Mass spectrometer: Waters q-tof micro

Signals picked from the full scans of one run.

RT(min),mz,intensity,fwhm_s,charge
7.47,900.715,3.8e3,3,1
7.47,885.764,3.8e3,9,1
7.47,866.669,2.2e3,5,-
7.47,708.513,1.7e3,4,-
7.48,915.682,7.5e3,3,1
7.48,935.779,5.6e3,3,1
7.48,912.781,2.9e3,7,-
7.48,882.753,2.0e3,3,-
7.48,899.711,6.9e3,3,-
7.48,868.738,6.3e3,3,1
7.48,797.654,2.8e3,2,-
7.48,902.736,2.1e3,2,-
7.48,840.666,1.6e3,3,-
7.48,916.781,1.6e3,1,-
7.48,924.765,1.4e3,2,-
7.48,865.668,3.8e3,10,-
7.48,914.791,3.7e3,3,-
7.48,889.672,2.7e3,2,1
7.48,874.695,1.6e3,3,-
7.48,847.721,1.6e3,2,-
7.48,1013.821,1.6e3,3,-
7.48,999.812,1.6e3,5,-
7.49,909.768,3.3e3,3,1
7.49,986.815,1.4e3,2,-
7.49,1013.835,1.4e3,2,-
7.49,908.763,1.7e3,6,-
7.49,891.681,4.6e3,8,1
7.49,918.699,2.4e3,4,-
7.49,915.795,2.2e3,2,-
7.49,998.807,1.6e3,3,-
7.49,970.776,1.4e3,2,-
7.50,972.799,6.1e3,5,1
7.50,916.772,3.6e3,1,1
7.50,938.791,2.4e3,2,-
7.50,1000.821,1.9e3,4,-
7.50,819.789,3.0e3,2,1
7.50,926.771,1.6e3,2,-
7.51,977.757,2.6e3,3,-
7.51,950.803,2.0e3,4,-
7.51,722.506,1.5e3,5,-
7.51,967.714,5.0e3,4,1
7.51,974.803,3.4e3,3,-
7.51,993.726,2.4e3,3,1
7.51,1059.854,2.3e3,4,-
7.51,951.739,5.2e3,4,1
7.51,911.777,4.6e3,6,-
7.51,1014.813,1.4e3,4,-
7.51,760.586,1.4e3,2,-
7.52,987.811,4.2e3,4,1
7.52,899.780,2.2e3,4,1
7.52,938.800,1.9e3,2,-
7.52,834.737,1.6e3,3,1
7.52,875.708,5.7e3,7,1
7.52,899.709,2.6e3,2,-
7.52,1013.831,1.9e3,1,-
7.52,1058.850,3.3e3,3,-
7.52,978.761,1.9e3,3,-
7.53,806.723,6.2e3,4,-
7.53,943.704,2.6e3,6,-
7.53,886.771,2.4e3,3,1
7.53,873.756,2.4e3,4,1
7.53,953.743,1.7e3,5,-
7.53,709.519,1.4e3,2,1
7.53,901.723,4.4e3,8,-
7.53,850.696,3.2e3,9,-
7.53,721.506,3.1e3,7,-
7.53,693.555,1.9e3,2,-
7.53,688.602,1.4e3,3,-
7.53,821.739,1.6e3,4,-
7.54,785.657,3.7e3,2,-
7.54,819.714,2.3e3,1,-
7.54,801.636,1.9e3,2,1
7.54,918.691,1.7e3,1,-
7.54,821.727,1.9e3,3,-
7.54,780.707,8.1e3,3,1
7.54,807.724,3.8e3,5,1
7.54,888.775,3.0e3,3,1
7.54,811.675,2.8e3,3,1
7.54,902.728,2.6e3,9,1
7.54,848.739,1.8e3,2,-
7.54,837.697,1.6e3,4,-
7.54,938.784,1.6e3,3,-
7.54,755.683,1.5e3,3,-
7.55,849.694,5.1e3,10,-
7.55,786.666,1.9e3,3,-
7.55,963.812,1.8e3,2,-
7.55,927.741,4.0e3,4,1
7.55,833.732,2.5e3,7,-
7.55,866.687,1.5e3,1,-
7.56,1032.836,7.0e3,2,1
7.56,790.562,2.0e3,2,-
7.56,759.649,1.6e3,2,-
7.56,1035.845,4.8e3,2,1
7.56,859.755,2.3e3,3,-
7.56,998.819,1.8e3,2,-
7.57,1034.849,9.1e3,3,1
7.57,754.688,3.2e3,3,1
7.57,872.778,2.5e3,2,-
7.57,1060.862,1.8e3,3,1
7.57,811.685,1.5e3,2,-
7.57,383.351,3.4e3,2,1
7.57,949.810,2.0e3,1,-
7.57,1004.800,1.8e3,3,1
7.57,149.024,4.9e3,77,1
7.57,978.782,2.1e3,4,1
7.57,698.660,1.8e3,2,-
7.57,792.706,1.6e3,2,1
7.58,832.738,4.5e3,6,-
7.58,959.803,1.5e3,2,-
7.58,665.461,2.2e3,3,-
7.61,163.148,8.4e3,3,1
7.61,247.242,8.3e3,3,1
7.61,217.195,7.8e3,3,1
7.61,123.117,6.1e3,3,1
7.61,179.180,5.7e3,3,1
7.61,193.196,5.6e3,3,1
7.61,95.086,5.4e3,3,1
7.61,369.663,4.5e3,2,-
7.61,151.148,3.6e3,3,1
7.61,271.242,3.2e3,3,-
7.61,261.258,3.2e3,3,-
7.61,207.211,2.8e3,3,-
7.61,107.086,2.7e3,3,-
7.61,97.101,2.6e3,3,-
7.61,593.518,2.0e3,3,-
7.61,737.695,1.9e3,3,-
7.61,187.148,1.9e3,3,-
7.61,1164.040,1.7e3,2,-
7.61,125.133,1.6e3,3,-
7.61,206.198,1.4e3,3,-
7.61,229.195,9.8e3,3,1
7.61,165.164,5.1e3,3,1
7.61,313.289,4.9e3,3,1
7.61,133.102,4.2e3,3,1
7.61,81.070,3.7e3,3,-
7.61,285.258,3.5e3,4,1
7.61,177.164,3.4e3,3,1
7.61,137.133,3.1e3,3,-
7.61,369.561,2.8e3,1,-
7.61,119.086,2.1e3,3,-
7.61,231.211,1.9e3,1,-
7.61,159.117,1.9e3,3,-
7.61,876.714,1.7e3,5,-
7.61,83.086,1.7e3,3,-
7.62,121.102,6.4e3,2,1
7.62,201.164,5.5e3,3,1
7.62,386.378,4.6e3,4,1
7.62,93.070,1.4e3,3,-
7.62,215.180,1.1e4,3,1
7.62,592.514,1.0e4,3,-
7.62,273.258,8.5e3,3,1
7.62,205.195,7.5e3,3,-
7.62,109.101,7.0e3,3,1
7.62,162.136,5.9e3,3,-
7.62,245.226,4.5e3,3,-
7.62,299.274,3.4e3,3,1
7.62,111.117,3.3e3,3,-
7.62,607.484,3.1e3,2,-
7.62,204.183,2.3e3,3,-
7.62,235.241,2.2e3,3,-
7.62,221.226,2.1e3,3,-
7.62,301.290,1.9e3,1,-
7.62,1176.018,1.6e3,1,-
7.62,244.214,4.9e3,4,-
7.62,176.152,3.3e3,3,-
7.62,258.230,2.9e3,4,-
7.62,191.179,2.6e3,3,-
7.62,105.070,1.5e3,3,-
7.63,908.777,1.4e3,3,-
7.63,1175.997,1.4e3,3,-
7.63,719.570,3.1e3,3,1
7.64,261.256,1.8e3,1,-
7.65,663.453,1.0e4,13,-
7.65,714.618,7.6e3,2,1
7.65,930.790,6.2e3,3,1
7.65,946.779,1.5e3,3,1
7.65,845.761,1.4e3,3,-
7.66,664.457,5.2e3,11,-
7.67,911.781,2.2e3,3,1
7.67,601.516,1.4e3,1,-
7.67,998.813,1.6e3,1,-
7.67,983.819,1.6e3,2,-
7.68,885.768,1.8e3,3,-
7.68,956.828,1.5e3,2,-
7.68,1034.854,1.4e3,2,1
7.69,1023.870,1.4e3,2,1
7.69,603.535,5.7e3,7,-
7.69,577.517,3.6e3,6,-
7.69,863.768,2.3e3,5,-
7.70,836.753,5.1e3,3,-
7.70,972.802,3.1e3,1,-
7.70,824.751,1.6e3,4,-
7.70,326.378,1.4e3,17,-
7.70,815.652,6.7e3,3,1
7.70,823.754,5.8e3,5,1
7.70,549.486,2.0e3,6,-
7.71,1000.839,2.9e3,2,1
7.71,810.733,1.9e3,2,-
7.71,790.633,1.4e3,3,-
7.71,917.709,1.4e3,2,-
7.71,578.519,1.4e3,6,-
7.71,338.342,3.6e3,37,-
7.71,936.800,2.7e3,3,-
7.71,1000.826,2.6e3,3,1
7.71,976.832,2.1e3,2,-
7.71,575.503,7.6e3,8,1
7.71,797.734,4.2e3,3,-
7.71,972.815,3.3e3,2,1
7.71,858.755,2.8e3,6,-
7.71,604.538,2.2e3,6,-
7.71,790.561,2.0e3,4,-
7.72,887.781,1.1e4,6,-
7.72,789.639,3.9e3,2,-
7.72,809.736,3.4e3,3,1
7.72,601.521,2.8e3,7,1
7.72,979.799,1.6e3,2,-
7.72,974.818,9.6e3,5,-
7.72,996.835,5.2e3,3,1
7.73,867.685,9.6e3,6,1
7.73,970.822,7.7e3,3,1
7.73,888.785,6.5e3,7,1
7.73,669.562,1.7e3,2,-
7.73,664.597,1.5e3,3,1
7.73,841.668,7.4e3,5,1
7.73,827.701,4.3e3,5,-
7.73,576.503,2.1e3,3,-
7.73,975.820,7.0e3,7,-
7.73,721.500,2.3e3,3,-
7.73,979.767,2.3e3,2,1
7.74,910.784,5.6e3,4,1
7.74,383.368,1.8e3,2,-
7.74,938.807,1.6e3,5,-
7.75,885.787,2.1e3,2,-
7.75,915.739,1.7e3,4,1
7.75,843.664,1.6e3,1,-
7.75,979.770,2.3e3,5,-
7.75,843.678,1.9e3,2,-
7.75,995.743,1.7e3,8,-
7.75,953.758,1.1e4,3,1
7.75,969.731,6.4e3,3,1
7.75,976.827,5.3e3,4,1
7.75,889.724,2.2e3,3,-
7.75,801.689,1.4e3,3,-
7.76,913.798,1.0e4,10,1
7.76,989.829,4.8e3,3,1
7.76,977.843,2.8e3,2,-
7.76,936.805,2.4e3,2,-
7.76,902.794,1.9e3,1,-
7.76,893.699,9.1e3,10,1
7.76,884.769,6.0e3,3,1
7.76,869.691,2.1e3,6,-
7.76,576.509,1.5e3,3,-
7.76,943.716,1.0e4,3,1
7.76,963.813,7.9e3,3,1
7.76,827.717,1.5e3,2,-
7.78,937.802,4.4e3,3,1
7.78,1000.834,2.7e3,2,-
7.78,858.750,1.8e3,3,-
7.78,901.725,6.8e3,2,1
7.78,917.703,4.3e3,3,1
7.78,942.824,3.8e3,3,1
7.78,968.833,1.6e3,4,-
7.79,752.714,2.0e3,2,1
7.79,944.809,1.8e3,1,-
7.79,758.674,1.6e3,2,-
7.79,827.702,1.4e3,1,-
7.79,938.819,2.5e3,2,-
7.79,847.826,4.5e3,2,1
7.79,905.875,1.8e3,3,-
7.79,737.555,1.8e3,2,-
7.79,947.734,1.6e3,1,-
7.80,716.634,6.0e3,2,1
7.80,721.591,3.3e3,2,1
7.80,783.722,3.0e3,4,1
7.80,853.728,1.7e3,1,-
7.80,870.812,1.6e3,2,-
7.80,980.777,1.4e3,2,1
7.80,695.574,6.6e3,2,1
7.80,787.678,2.2e3,3,-
7.81,453.430,1.8e3,3,-
7.81,928.803,1.8e3,1,-
7.81,884.757,1.5e3,2,-
7.81,991.852,1.5e3,2,-
7.81,690.619,7.2e3,2,1
7.81,906.755,1.4e3,3,-
7.82,1036.867,7.6e3,5,1
7.82,867.721,2.5e3,2,-
7.82,895.701,2.2e3,3,-
7.82,841.718,1.5e3,2,-
7.82,711.545,3.3e3,2,1
7.82,731.651,1.8e3,3,-
7.82,892.752,1.4e3,2,-
7.83,839.711,6.1e3,5,1
7.83,957.780,2.8e3,6,-
7.83,916.818,2.3e3,2,-
7.83,973.764,2.0e3,2,-
7.83,862.774,5.2e3,14,1
7.83,876.775,2.5e3,3,-
7.84,855.684,5.2e3,3,1
7.84,829.662,3.4e3,1,-
7.84,708.508,1.6e3,6,1
7.84,955.773,9.3e3,7,1
7.84,916.805,2.2e3,2,-
7.84,908.708,1.4e3,1,-
7.84,813.693,5.0e3,2,1
7.84,829.671,3.3e3,3,1
7.84,1060.869,2.9e3,3,-
7.84,979.835,2.1e3,3,-
7.84,915.790,1.5e3,1,-
7.84,841.703,1.4e3,1,-
7.85,971.746,8.1e3,6,1
7.85,886.786,7.6e3,8,-
7.85,865.725,4.6e3,6,-
7.85,881.700,3.6e3,5,1
7.85,1062.880,2.3e3,3,1
7.85,895.727,1.7e3,2,-
7.85,861.771,1.0e4,7,-
7.85,837.767,1.8e3,4,-
7.85,803.643,1.7e3,2,1
7.85,1006.812,2.7e3,1,-
7.85,910.779,1.5e3,2,1
7.85,1000.855,1.4e3,1,-
7.86,782.722,5.8e3,3,1
7.86,991.843,5.0e3,6,1
7.86,866.727,2.8e3,4,-
7.86,891.739,2.5e3,7,1
7.86,936.802,2.1e3,8,-
7.86,879.731,2.0e3,2,-
7.86,972.752,5.5e3,4,-
7.86,907.714,2.7e3,4,-
7.86,742.649,2.3e3,3,1
7.86,981.786,2.2e3,5,-
7.86,998.767,1.6e3,2,-
7.86,980.849,1.5e3,6,-
7.86,881.770,1.4e3,2,-
7.87,978.841,4.4e3,9,-
7.87,1007.818,2.9e3,3,1
7.87,1013.859,2.6e3,3,1
7.87,1032.835,2.6e3,4,1
7.87,1038.887,1.5e3,1,-
7.87,855.689,4.2e3,3,1
7.88,977.834,5.4e3,13,-
7.88,825.696,1.5e3,3,1
7.88,821.736,3.2e3,2,-
7.88,942.835,1.6e3,1,-
7.89,841.663,1.4e3,3,-
7.89,954.836,3.2e3,5,-
7.89,922.721,2.6e3,3,-
7.89,880.774,2.5e3,3,-
7.89,1000.833,2.3e3,3,-
7.89,932.784,2.1e3,3,-
7.89,962.827,1.5e3,6,-
7.89,367.334,1.5e3,2,1
7.90,997.759,2.0e3,6,1
7.90,960.830,1.8e3,1,-
7.90,917.754,1.8e3,4,-
7.90,1077.926,1.7e3,4,1
7.90,716.630,1.5e3,3,-
7.90,226.952,3.4e3,19,-
7.90,790.558,2.0e3,14,-
7.90,892.749,1.7e3,3,-
7.91,721.507,3.7e3,15,1
7.91,938.808,1.7e3,3,-
7.91,326.378,1.4e3,16,1
7.91,894.705,5.6e3,2,-
7.91,978.827,3.1e3,2,-
7.91,806.758,2.3e3,2,1
7.91,957.769,1.6e3,3,-
7.91,881.773,1.6e3,2,-
7.91,780.744,1.9e3,2,1
7.91,910.796,1.6e3,3,-
7.92,958.819,7.5e3,3,1
7.92,933.767,1.4e3,2,-
7.93,1002.848,3.0e3,8,1
7.93,1051.908,2.2e3,4,-
7.94,1051.924,1.8e3,3,-
7.94,933.737,1.7e3,2,-
7.94,982.804,1.7e3,2,-
7.94,943.774,1.6e3,2,-
7.95,976.834,7.5e3,11,-
7.95,1052.916,1.8e3,4,1
7.96,882.772,4.4e3,1,-
7.96,905.842,2.1e3,3,-
7.96,603.536,3.4e3,4,-
7.96,883.792,2.2e3,3,-
7.96,578.527,1.8e3,2,-
7.97,912.802,7.4e3,7,-
7.97,943.833,2.5e3,2,-
7.97,914.819,2.0e3,2,-
7.97,550.489,1.6e3,3,-
7.97,577.519,4.8e3,6,1
7.98,964.831,2.0e3,5,-
7.98,549.488,4.3e3,3,-
7.98,666.617,2.8e3,3,1
7.98,671.575,1.6e3,3,1
7.98,938.818,4.8e3,5,-
7.98,523.473,2.3e3,3,-
7.99,930.841,4.3e3,6,1
7.99,999.851,1.8e3,3,-
7.99,917.816,6.5e3,6,1
